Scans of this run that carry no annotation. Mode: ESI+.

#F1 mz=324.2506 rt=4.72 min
```text
112.973 <243>
130.052 <250>
153.163 <243>
157.077 <160>
176.099 <199>
237.076 <160>
241.723 <147>
264.199 <263>
265.242 <64>
267.154 <205>
281.179 <269>
283.155 <230>
285.104 <237>
285.279 <288>
287.110 <378>
320.780 <122>
324.248 <999>
```

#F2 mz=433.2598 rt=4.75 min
```text
177.057 <132>
211.075 <89>
216.113 <184>
222.102 <95>
240.234 <138>
290.137 <104>
293.131 <123>
295.189 <156>
304.706 <135>
307.262 <135>
327.153 <80>
354.237 <83>
358.905 <95>
365.276 <999>
365.933 <89>
366.165 <138>
366.281 <294>
370.187 <110>
383.953 <141>
395.148 <116>
431.214 <126>
433.254 <80>
```

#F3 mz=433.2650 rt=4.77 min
```text
82.057 <136>
236.234 <83>
239.121 <114>
240.231 <163>
297.104 <136>
298.120 <117>
305.179 <117>
347.073 <136>
355.061 <166>
365.276 <999>
365.415 <178>
366.283 <443>
366.336 <163>
367.282 <151>
368.729 <102>
370.696 <68>
391.264 <102>
415.266 <110>
418.244 <136>
419.303 <129>
430.350 <159>
431.222 <91>
```

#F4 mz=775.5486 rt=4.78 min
```text
126.052 <238>
191.768 <251>
240.237 <415>
262.217 <720>
300.292 <299>
307.265 <931>
308.274 <564>
323.258 <292>
343.302 <251>
345.311 <320>
365.236 <313>
365.280 <999>
366.274 <333>
433.241 <251>
480.271 <258>
515.188 <292>
670.245 <251>
707.558 <897>
707.611 <306>
708.561 <245>
729.509 <313>
729.551 <265>
```

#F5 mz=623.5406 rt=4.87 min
```text
101.063 <204>
109.048 <223>
178.133 <237>
192.137 <329>
226.936 <230>
249.216 <177>
262.216 <243>
286.955 <237>
291.858 <315>
323.261 <999>
323.267 <361>
324.276 <427>
325.319 <289>
327.091 <223>
342.904 <230>
405.265 <184>
418.880 <171>
560.081 <217>
564.206 <230>
603.031 <309>
620.398 <177>
621.390 <223>
```

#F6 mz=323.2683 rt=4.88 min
```text
95.033 <99>
98.027 <78>
109.027 <145>
248.143 <99>
252.877 <73>
262.215 <723>
262.768 <122>
263.218 <203>
264.226 <102>
264.820 <58>
265.151 <87>
281.189 <165>
283.088 <107>
283.131 <93>
283.852 <96>
285.262 <87>
305.165 <110>
308.253 <107>
309.113 <102>
309.162 <119>
321.207 <99>
323.267 <999>
```

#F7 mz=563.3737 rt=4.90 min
```text
112.085 <55>
146.103 <60>
163.034 <69>
193.115 <54>
227.164 <63>
235.140 <63>
255.155 <56>
257.162 <53>
294.182 <67>
302.207 <55>
324.277 <68>
337.928 <50>
338.730 <60>
351.082 <50>
364.252 <55>
463.201 <55>
463.274 <58>
470.115 <56>
528.130 <60>
554.280 <53>
557.941 <54>
563.376 <999>
```

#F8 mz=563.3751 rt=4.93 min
```text
136.006 <39>
205.117 <40>
223.138 <32>
244.964 <38>
246.090 <50>
264.134 <40>
271.135 <35>
278.316 <35>
288.285 <36>
319.199 <32>
347.185 <39>
362.912 <38>
418.831 <33>
447.281 <34>
502.492 <43>
525.668 <32>
525.778 <32>
526.092 <36>
543.267 <48>
549.604 <38>
560.435 <33>
563.375 <999>
```

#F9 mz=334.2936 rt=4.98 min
```text
112.133 <266>
140.040 <220>
160.044 <170>
179.075 <215>
185.126 <202>
195.045 <234>
223.133 <156>
238.261 <183>
240.222 <188>
251.241 <165>
252.779 <151>
254.247 <225>
298.274 <156>
299.283 <147>
306.254 <183>
307.175 <252>
313.144 <142>
316.282 <760>
317.286 <165>
319.288 <151>
332.312 <225>
334.296 <999>
```

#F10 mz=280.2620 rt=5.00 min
```text
105.072 <264>
123.069 <179>
141.007 <108>
203.065 <240>
223.136 <160>
245.242 <104>
247.141 <151>
248.234 <137>
251.228 <155>
255.193 <189>
260.245 <189>
262.262 <240>
263.242 <217>
278.170 <283>
278.257 <184>
280.265 <999>
```

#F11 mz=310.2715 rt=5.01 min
```text
94.065 <145>
131.066 <107>
147.823 <165>
178.229 <42>
181.910 <81>
241.114 <87>
251.162 <103>
265.255 <65>
269.273 <165>
285.171 <100>
306.053 <39>
308.278 <133>
310.272 <999>
```

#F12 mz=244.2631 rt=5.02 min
```text
111.855 <25>
114.066 <54>
116.079 <72>
117.091 <66>
127.860 <38>
135.050 <75>
154.956 <65>
156.965 <49>
160.851 <17>
175.783 <66>
175.946 <66>
177.985 <91>
182.100 <65>
189.161 <45>
194.112 <103>
195.911 <66>
198.984 <38>
225.114 <54>
244.264 <999>
```

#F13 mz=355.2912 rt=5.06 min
```text
99.064 <318>
195.131 <398>
197.194 <327>
223.284 <150>
226.954 <283>
250.871 <416>
253.184 <362>
254.247 <999>
255.266 <212>
278.210 <239>
283.151 <300>
297.101 <433>
303.183 <283>
331.204 <265>
353.229 <380>
```

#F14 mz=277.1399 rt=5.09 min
```text
95.083 <90>
103.057 <79>
115.052 <57>
146.009 <100>
155.107 <102>
165.097 <117>
175.110 <64>
181.084 <100>
191.038 <90>
194.123 <72>
195.101 <53>
215.040 <64>
221.183 <51>
222.096 <100>
235.131 <68>
258.101 <62>
261.231 <40>
265.128 <40>
270.044 <47>
270.126 <57>
275.208 <77>
277.140 <999>
```

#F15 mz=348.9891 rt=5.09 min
```text
112.024 <513>
187.918 <666>
196.978 <791>
197.052 <416>
211.830 <638>
231.998 <694>
235.146 <500>
239.177 <555>
252.207 <638>
268.174 <389>
272.986 <444>
273.987 <278>
280.882 <486>
297.870 <222>
308.131 <444>
311.276 <541>
316.364 <541>
321.118 <583>
344.173 <458>
347.171 <486>
347.221 <999>
348.987 <833>
```

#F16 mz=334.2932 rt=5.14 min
```text
77.079 <28>
176.991 <157>
180.067 <282>
217.120 <204>
241.748 <227>
246.743 <65>
254.250 <157>
263.239 <111>
266.228 <116>
270.277 <176>
277.765 <83>
279.227 <162>
293.121 <180>
315.190 <143>
316.280 <250>
318.289 <222>
319.124 <171>
321.222 <74>
329.331 <139>
330.024 <69>
332.215 <176>
334.295 <999>
```

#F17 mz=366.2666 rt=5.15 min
```text
76.085 <636>
97.859 <999>
110.070 <909>
111.069 <799>
137.062 <745>
156.075 <836>
210.116 <836>
233.224 <581>
249.304 <672>
265.131 <726>
278.881 <745>
290.262 <672>
290.700 <999>
297.104 <690>
301.207 <599>
308.117 <763>
320.275 <818>
326.206 <654>
331.237 <636>
340.395 <654>
363.007 <890>
364.298 <581>
```

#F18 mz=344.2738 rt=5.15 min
```text
199.026 <179>
201.186 <307>
203.081 <301>
230.240 <290>
240.233 <480>
241.241 <273>
242.249 <240>
248.143 <223>
268.953 <190>
274.181 <184>
274.244 <273>
285.111 <246>
285.207 <167>
286.211 <195>
287.208 <246>
288.187 <156>
302.767 <285>
303.135 <184>
308.337 <268>
340.174 <162>
341.262 <251>
344.278 <999>
```

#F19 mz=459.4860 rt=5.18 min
```text
120.989 <288>
200.168 <378>
230.242 <999>
231.244 <216>
237.116 <288>
249.172 <279>
259.157 <459>
267.001 <288>
281.169 <315>
289.198 <279>
329.179 <342>
348.992 <342>
350.154 <387>
368.867 <144>
375.243 <288>
457.201 <315>
459.486 <261>
```

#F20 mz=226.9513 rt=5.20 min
```text
115.035 <895>
153.121 <603>
171.028 <999>
188.931 <895>
225.108 <791>
225.135 <770>
225.162 <812>
225.200 <166>
```

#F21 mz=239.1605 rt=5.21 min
```text
78.969 <386>
111.015 <315>
132.879 <315>
136.122 <500>
139.108 <438>
170.012 <350>
205.151 <307>
227.038 <386>
237.107 <377>
237.152 <298>
239.164 <999>
```

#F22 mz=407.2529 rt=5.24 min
```text
134.998 <357>
151.113 <490>
245.086 <410>
254.875 <187>
262.223 <250>
273.127 <161>
278.024 <339>
292.191 <294>
296.936 <268>
297.115 <410>
297.176 <285>
317.207 <437>
347.248 <401>
348.971 <223>
361.204 <250>
367.137 <348>
386.315 <259>
387.118 <375>
405.171 <589>
405.220 <277>
405.282 <999>
407.250 <589>
```

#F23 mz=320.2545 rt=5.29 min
```text
223.129 <760>
241.853 <326>
258.251 <999>
260.161 <543>
264.089 <891>
```

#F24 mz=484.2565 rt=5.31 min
```text
124.157 <510>
127.068 <744>
169.017 <701>
181.193 <128>
226.181 <701>
239.118 <680>
253.130 <616>
257.111 <638>
263.123 <978>
272.178 <999>
282.867 <510>
285.914 <744>
305.064 <850>
362.340 <765>
436.271 <765>
442.307 <553>
449.283 <659>
450.127 <829>
484.249 <616>
```

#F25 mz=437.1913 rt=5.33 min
```text
139.174 <48>
153.035 <110>
254.799 <95>
265.161 <66>
300.897 <84>
309.163 <68>
331.215 <68>
331.715 <125>
357.037 <75>
363.994 <75>
391.839 <77>
392.868 <77>
399.170 <75>
416.768 <128>
418.428 <103>
420.275 <62>
428.157 <95>
434.212 <97>
434.241 <84>
435.277 <284>
435.319 <81>
437.191 <999>
```

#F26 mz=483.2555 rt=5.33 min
```text
140.082 <367>
244.753 <406>
249.059 <273>
295.179 <726>
296.137 <468>
300.879 <219>
310.220 <343>
312.144 <242>
369.020 <297>
403.224 <187>
403.292 <203>
414.314 <297>
418.896 <203>
463.291 <242>
463.407 <312>
465.255 <219>
467.202 <320>
478.450 <421>
481.188 <421>
481.253 <460>
481.320 <398>
483.257 <999>
```

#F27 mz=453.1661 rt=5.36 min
```text
126.999 <120>
151.885 <92>
181.896 <78>
211.237 <78>
212.071 <99>
233.085 <85>
257.149 <113>
260.113 <155>
265.157 <74>
266.170 <159>
341.792 <64>
362.969 <131>
366.306 <60>
393.301 <244>
413.257 <141>
415.108 <180>
416.163 <134>
425.263 <127>
450.292 <155>
451.267 <247>
453.166 <999>
```

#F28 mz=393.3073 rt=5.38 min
```text
94.957 <89>
95.089 <80>
110.079 <92>
126.050 <52>
138.138 <76>
169.038 <67>
194.912 <98>
195.098 <75>
227.122 <52>
268.258 <55>
290.238 <52>
303.173 <62>
311.121 <55>
313.249 <67>
320.295 <56>
324.214 <52>
337.021 <53>
348.900 <87>
355.155 <56>
370.175 <64>
391.304 <69>
393.310 <999>
```

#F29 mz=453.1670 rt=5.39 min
```text
194.945 <217>
198.134 <222>
305.207 <207>
311.132 <192>
311.259 <207>
316.208 <121>
319.178 <212>
320.067 <328>
321.814 <161>
336.886 <156>
377.150 <177>
393.243 <126>
393.294 <121>
397.128 <177>
407.319 <177>
413.281 <151>
420.854 <172>
437.261 <172>
449.460 <126>
451.200 <156>
451.270 <146>
453.168 <999>
```

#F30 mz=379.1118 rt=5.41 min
```text
209.122 <272>
267.197 <287>
292.280 <220>
305.106 <191>
310.750 <272>
311.128 <999>
312.127 <279>
313.119 <228>
313.211 <191>
329.132 <264>
359.259 <154>
375.108 <279>
376.316 <198>
377.158 <279>
377.243 <830>
```

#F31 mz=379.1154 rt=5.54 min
```text
183.100 <209>
268.170 <148>
271.908 <148>
286.123 <214>
305.116 <201>
311.079 <122>
311.124 <999>
311.174 <52>
312.131 <358>
313.124 <175>
313.697 <79>
314.822 <65>
315.031 <70>
317.030 <65>
330.154 <161>
341.120 <161>
343.239 <126>
376.315 <153>
377.154 <192>
377.194 <157>
377.243 <148>
379.112 <192>
```

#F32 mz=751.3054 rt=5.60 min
```text
208.871 <140>
259.086 <116>
274.174 <122>
299.197 <131>
303.120 <131>
304.123 <149>
311.164 <140>
332.302 <110>
337.116 <329>
338.275 <119>
339.067 <158>
375.243 <119>
437.193 <999>
438.197 <314>
459.204 <125>
461.267 <122>
559.375 <113>
600.263 <110>
712.467 <122>
723.865 <125>
737.444 <128>
740.474 <107>
```

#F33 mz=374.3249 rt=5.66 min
```text
151.071 <130>
192.872 <101>
204.906 <147>
213.252 <96>
228.182 <110>
228.823 <118>
240.931 <113>
255.233 <346>
268.268 <103>
304.897 <221>
311.136 <123>
312.116 <103>
322.078 <130>
334.144 <106>
335.244 <115>
336.161 <120>
341.125 <101>
354.304 <135>
355.725 <108>
371.800 <103>
372.310 <285>
374.324 <999>
```

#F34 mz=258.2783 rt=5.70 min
```text
114.015 <116>
135.156 <85>
145.130 <105>
154.002 <68>
181.127 <130>
192.187 <99>
193.043 <122>
200.196 <119>
201.183 <141>
229.221 <99>
230.195 <54>
231.804 <85>
237.147 <93>
239.205 <71>
240.264 <150>
254.177 <170>
255.212 <54>
258.279 <999>
```

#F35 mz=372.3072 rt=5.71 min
```text
160.075 <232>
171.169 <147>
259.169 <166>
268.246 <194>
269.270 <151>
273.171 <189>
313.233 <142>
315.264 <284>
330.944 <76>
338.309 <175>
353.253 <142>
369.161 <133>
369.330 <147>
369.372 <52>
370.260 <180>
370.352 <161>
372.310 <999>
```

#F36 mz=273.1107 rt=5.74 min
```text
139.078 <897>
151.008 <530>
165.173 <999>
220.075 <816>
235.094 <428>
239.990 <856>
243.853 <836>
271.161 <795>
271.230 <938>
273.111 <877>
```

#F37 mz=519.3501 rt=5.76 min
```text
74.978 <314>
142.847 <210>
201.123 <226>
209.150 <306>
236.142 <419>
239.084 <242>
249.115 <314>
275.128 <306>
311.150 <274>
324.279 <282>
362.806 <242>
385.842 <258>
442.479 <435>
460.237 <218>
465.315 <242>
482.266 <290>
487.996 <419>
489.501 <306>
507.497 <387>
517.301 <354>
517.393 <322>
519.348 <999>
```

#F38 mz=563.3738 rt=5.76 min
```text
92.889 <268>
119.087 <195>
223.055 <150>
225.108 <171>
226.964 <183>
255.034 <150>
260.135 <183>
263.077 <171>
263.129 <162>
320.259 <142>
343.224 <146>
355.189 <150>
371.256 <146>
379.217 <211>
388.070 <179>
424.909 <219>
430.896 <154>
460.288 <158>
515.790 <171>
561.323 <256>
561.347 <187>
563.373 <999>
```

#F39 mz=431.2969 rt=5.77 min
```text
172.947 <821>
184.101 <133>
185.186 <333>
222.984 <999>
226.953 <821>
255.969 <400>
306.108 <711>
319.192 <378>
324.293 <444>
346.132 <600>
347.140 <555>
351.183 <422>
359.138 <577>
382.160 <844>
390.159 <488>
418.269 <711>
429.236 <444>
```

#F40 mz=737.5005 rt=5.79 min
```text
135.003 <165>
269.149 <125>
287.232 <147>
292.188 <150>
308.862 <118>
338.851 <165>
368.118 <150>
437.186 <125>
503.300 <132>
509.319 <125>
516.084 <150>
581.195 <140>
619.031 <122>
659.755 <129>
679.371 <122>
683.897 <136>
702.399 <168>
711.395 <143>
730.021 <150>
734.783 <129>
735.031 <147>
737.500 <999>
```

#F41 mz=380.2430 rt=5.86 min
```text
109.102 <336>
151.189 <311>
231.952 <188>
249.159 <287>
267.151 <369>
279.695 <147>
281.205 <262>
311.121 <336>
312.190 <237>
314.088 <82>
315.196 <360>
319.131 <328>
337.181 <279>
339.114 <254>
354.146 <344>
354.798 <123>
360.221 <279>
361.196 <352>
363.174 <270>
377.208 <336>
378.218 <352>
380.244 <999>
```

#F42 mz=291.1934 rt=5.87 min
```text
121.101 <180>
140.075 <140>
140.863 <157>
145.092 <193>
151.091 <131>
154.098 <160>
155.145 <137>
161.121 <108>
209.168 <127>
228.739 <157>
231.204 <124>
232.210 <140>
241.080 <166>
255.231 <137>
257.823 <131>
258.168 <124>
275.177 <137>
276.192 <101>
277.175 <163>
289.175 <186>
289.293 <144>
291.192 <999>
```

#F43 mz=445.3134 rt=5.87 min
```text
226.949 <146>
241.899 <181>
319.121 <135>
319.149 <186>
321.118 <151>
332.818 <211>
348.993 <130>
355.136 <130>
358.757 <171>
366.272 <241>
369.138 <216>
377.699 <226>
378.028 <130>
379.139 <201>
380.136 <146>
387.235 <196>
389.255 <186>
397.807 <221>
417.162 <135>
443.233 <176>
443.279 <186>
445.315 <999>
```

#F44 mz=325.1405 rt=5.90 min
```text
94.084 <167>
142.934 <233>
179.166 <147>
196.147 <162>
215.061 <233>
250.181 <152>
267.265 <213>
276.149 <320>
281.282 <152>
285.264 <279>
288.248 <213>
307.244 <208>
311.202 <228>
323.115 <254>
323.147 <172>
323.187 <177>
325.141 <999>
```

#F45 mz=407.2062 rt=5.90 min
```text
175.029 <156>
228.985 <83>
263.116 <113>
325.138 <120>
327.254 <999>
328.253 <103>
328.263 <156>
329.251 <50>
367.137 <87>
369.146 <133>
```

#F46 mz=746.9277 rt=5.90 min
```text
142.940 <202>
227.193 <202>
327.188 <165>
334.206 <190>
389.200 <194>
403.296 <169>
404.308 <256>
429.183 <368>
438.219 <169>
481.515 <211>
637.352 <178>
680.395 <281>
687.545 <173>
689.310 <173>
703.312 <169>
735.926 <194>
743.868 <223>
744.378 <206>
744.434 <169>
744.889 <227>
744.960 <169>
746.935 <999>
```

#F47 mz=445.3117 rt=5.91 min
```text
116.988 <349>
188.174 <245>
190.956 <335>
245.098 <363>
246.746 <217>
335.167 <419>
337.145 <251>
342.056 <461>
344.195 <272>
346.910 <272>
367.147 <349>
376.679 <370>
378.140 <245>
379.260 <224>
383.109 <496>
384.272 <251>
385.154 <286>
401.136 <217>
424.208 <217>
426.129 <230>
443.329 <259>
445.311 <999>
```

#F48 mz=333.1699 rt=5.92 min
```text
186.113 <92>
202.098 <94>
245.154 <97>
253.213 <999>
254.216 <509>
255.192 <151>
255.215 <113>
255.975 <92>
257.976 <75>
267.147 <116>
289.147 <137>
289.179 <127>
290.155 <396>
290.190 <156>
291.165 <116>
295.196 <102>
308.176 <75>
313.185 <89>
313.266 <113>
331.178 <240>
331.213 <140>
333.166 <89>
```

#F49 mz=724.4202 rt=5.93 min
```text
183.912 <156>
228.206 <135>
261.138 <145>
306.167 <128>
311.139 <124>
312.858 <128>
355.145 <152>
355.181 <173>
357.137 <114>
364.240 <138>
415.262 <142>
542.283 <176>
586.132 <169>
593.659 <149>
683.307 <121>
714.433 <118>
720.543 <128>
721.227 <166>
721.480 <124>
721.938 <135>
722.901 <135>
724.417 <999>
```

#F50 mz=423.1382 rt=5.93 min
```text
126.052 <149>
158.963 <119>
171.148 <130>
190.829 <130>
223.105 <103>
289.194 <103>
296.303 <106>
298.295 <127>
302.137 <135>
314.268 <103>
318.279 <219>
320.918 <130>
355.148 <647>
356.166 <97>
362.237 <111>
363.331 <187>
364.358 <103>
377.656 <116>
385.279 <127>
408.001 <106>
421.335 <999>
423.137 <130>
```

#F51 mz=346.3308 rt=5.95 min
```text
75.922 <74>
139.083 <74>
210.188 <160>
211.147 <112>
227.071 <148>
253.140 <92>
285.094 <83>
289.155 <597>
295.744 <98>
300.879 <127>
307.163 <106>
310.314 <189>
311.325 <103>
326.138 <160>
326.167 <59>
327.952 <115>
328.297 <92>
328.324 <325>
329.330 <248>
331.117 <86>
343.866 <100>
346.331 <999>
```

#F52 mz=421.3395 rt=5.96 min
```text
88.989 <295>
177.112 <204>
218.230 <401>
263.271 <302>
279.227 <289>
283.175 <359>
319.277 <289>
355.154 <999>
356.159 <436>
357.144 <274>
358.222 <239>
363.311 <120>
373.153 <134>
373.195 <246>
378.187 <324>
404.348 <127>
418.513 <197>
419.251 <246>
421.339 <837>
```

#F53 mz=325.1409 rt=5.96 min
```text
141.104 <115>
142.940 <132>
167.139 <85>
237.119 <136>
252.728 <85>
253.229 <34>
265.174 <90>
273.266 <76>
281.308 <241>
282.298 <73>
285.272 <61>
296.161 <85>
303.287 <83>
307.310 <51>
323.219 <95>
325.141 <999>
```

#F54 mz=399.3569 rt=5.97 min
```text
289.154 <91>
296.295 <999>
297.299 <169>
298.299 <73>
355.155 <62>
356.156 <94>
357.150 <49>
399.357 <169>
```

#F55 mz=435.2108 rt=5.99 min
```text
152.079 <181>
166.080 <137>
221.047 <123>
240.984 <113>
243.159 <144>
259.158 <113>
305.172 <175>
321.138 <482>
322.140 <198>
322.165 <123>
325.136 <140>
349.135 <130>
350.140 <113>
357.135 <130>
368.183 <116>
369.145 <154>
386.124 <123>
395.686 <171>
406.737 <123>
410.184 <120>
433.250 <130>
435.212 <999>
```

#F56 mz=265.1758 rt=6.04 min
```text
130.966 <307>
146.059 <393>
227.131 <162>
263.077 <307>
263.126 <213>
265.177 <999>
```

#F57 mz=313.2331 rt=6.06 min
```text
119.083 <207>
221.219 <177>
237.220 <196>
242.928 <177>
257.142 <135>
272.266 <115>
273.197 <246>
277.182 <115>
293.243 <77>
298.316 <154>
311.126 <169>
311.210 <161>
313.236 <999>
```

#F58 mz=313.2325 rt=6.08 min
```text
120.056 <79>
135.054 <63>
143.073 <65>
158.958 <81>
187.154 <95>
195.142 <56>
246.806 <79>
247.895 <55>
253.999 <60>
257.155 <55>
269.257 <66>
271.261 <63>
272.168 <68>
273.944 <90>
282.037 <61>
286.110 <65>
295.216 <89>
296.302 <66>
311.130 <142>
311.192 <107>
311.224 <69>
313.235 <999>
```

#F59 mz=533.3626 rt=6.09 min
```text
135.079 <70>
269.204 <68>
337.116 <99>
359.244 <76>
361.977 <78>
383.313 <72>
410.305 <80>
438.169 <82>
459.712 <68>
468.153 <72>
469.334 <76>
497.379 <91>
498.325 <95>
498.863 <118>
499.379 <84>
500.099 <76>
502.537 <103>
514.376 <84>
519.462 <72>
530.342 <76>
531.362 <86>
533.367 <999>
```

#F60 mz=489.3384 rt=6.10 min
```text
151.074 <48>
155.013 <42>
216.977 <50>
243.959 <44>
281.246 <59>
297.231 <46>
302.764 <47>
322.700 <41>
339.874 <48>
353.900 <55>
375.147 <40>
379.733 <43>
393.164 <40>
396.435 <43>
401.172 <42>
406.167 <50>
409.136 <51>
413.293 <44>
421.164 <48>
454.837 <79>
487.135 <43>
489.339 <999>
```

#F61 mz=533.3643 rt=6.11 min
```text
124.153 <69>
226.957 <51>
250.269 <72>
270.983 <70>
293.035 <70>
310.992 <54>
336.933 <84>
339.774 <51>
370.669 <53>
399.180 <239>
400.184 <75>
401.176 <51>
411.664 <53>
420.033 <59>
437.115 <72>
441.357 <75>
467.154 <49>
513.956 <96>
515.414 <56>
530.353 <69>
531.362 <80>
533.363 <999>
```

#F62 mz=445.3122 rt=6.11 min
```text
95.062 <42>
152.825 <57>
156.090 <46>
224.985 <41>
242.857 <34>
271.738 <39>
302.154 <55>
304.188 <42>
338.136 <33>
344.427 <41>
381.171 <46>
382.257 <34>
385.221 <41>
389.329 <45>
393.057 <37>
409.265 <43>
418.973 <49>
420.119 <38>
426.112 <41>
442.390 <34>
443.295 <40>
445.314 <999>
```

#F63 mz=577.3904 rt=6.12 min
```text
189.112 <86>
237.109 <79>
249.140 <104>
255.059 <65>
274.952 <67>
295.213 <82>
299.153 <106>
313.133 <80>
338.846 <84>
377.219 <112>
399.180 <212>
400.184 <67>
423.724 <67>
427.284 <75>
509.314 <67>
535.386 <86>
560.632 <92>
572.342 <61>
574.477 <71>
575.317 <106>
575.356 <63>
577.391 <999>
```

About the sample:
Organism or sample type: Homo sapiens
Instrument: maXis
Preparation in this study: Skin swabs extracted in 50% ethanol, analysed by LC-MS/MS on a Bruker maXis qTOF.
Sample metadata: material: facial skin swab; time: day 7
Title: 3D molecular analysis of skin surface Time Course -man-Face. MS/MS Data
